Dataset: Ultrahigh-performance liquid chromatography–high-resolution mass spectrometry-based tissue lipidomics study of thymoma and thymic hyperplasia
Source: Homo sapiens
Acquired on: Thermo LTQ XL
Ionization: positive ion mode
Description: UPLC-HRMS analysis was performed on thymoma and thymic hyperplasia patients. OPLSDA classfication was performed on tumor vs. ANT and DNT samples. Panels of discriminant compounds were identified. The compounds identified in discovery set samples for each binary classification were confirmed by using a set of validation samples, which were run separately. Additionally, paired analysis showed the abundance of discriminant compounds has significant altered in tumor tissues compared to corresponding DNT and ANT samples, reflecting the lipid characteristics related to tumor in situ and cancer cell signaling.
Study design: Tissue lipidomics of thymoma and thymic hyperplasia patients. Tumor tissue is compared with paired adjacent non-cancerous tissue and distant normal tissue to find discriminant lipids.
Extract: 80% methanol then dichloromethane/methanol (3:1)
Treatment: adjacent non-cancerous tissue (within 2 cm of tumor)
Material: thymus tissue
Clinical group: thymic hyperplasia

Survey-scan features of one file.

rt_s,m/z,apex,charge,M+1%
496,760.453,1.1e4,1,53
496,399.770,1.1e4,2,50
496,760.425,8.7e3,3,105
496,761.501,7.1e3,-,-
496,760.876,6.8e3,-,-
496,760.372,6.8e3,3,179
496,760.784,6.3e3,-,-
496,756.555,6.1e3,-,-
496,944.539,5.9e3,-,-
496,760.891,5.7e3,-,-
496,760.289,5.3e3,2,101
496,761.423,4.8e3,-,-
496,760.343,4.7e3,-,-
496,799.543,4.3e3,-,-
497,700.547,1.6e4,-,-
497,200.148,1.2e4,-,-
497,761.513,9.4e3,-,-
497,789.667,8.6e3,-,-
497,385.341,5.8e3,-,-
497,761.725,5.5e3,-,-
497,760.864,5.3e3,-,-
497,760.280,4.8e3,2,111
497,763.032,4.8e3,-,-
497,760.903,4.2e3,-,-
497,761.012,4.2e3,-,-
497,609.592,4.1e3,-,-
497,231.971,3.6e3,-,-
497,190.274,3.6e3,-,-
498,283.742,2.1e4,-,-
498,190.149,1.7e4,-,-
498,761.687,8.2e3,-,-
498,190.400,7.5e3,-,-
498,944.554,6.0e3,-,-
498,771.573,5.6e3,2,81
498,198.365,4.3e3,-,-
498,618.382,4.2e3,-,-
498,760.924,4.1e3,2,121
498,241.557,4.0e3,-,-
498,191.086,3.7e3,-,-
498,799.603,3.6e3,-,-
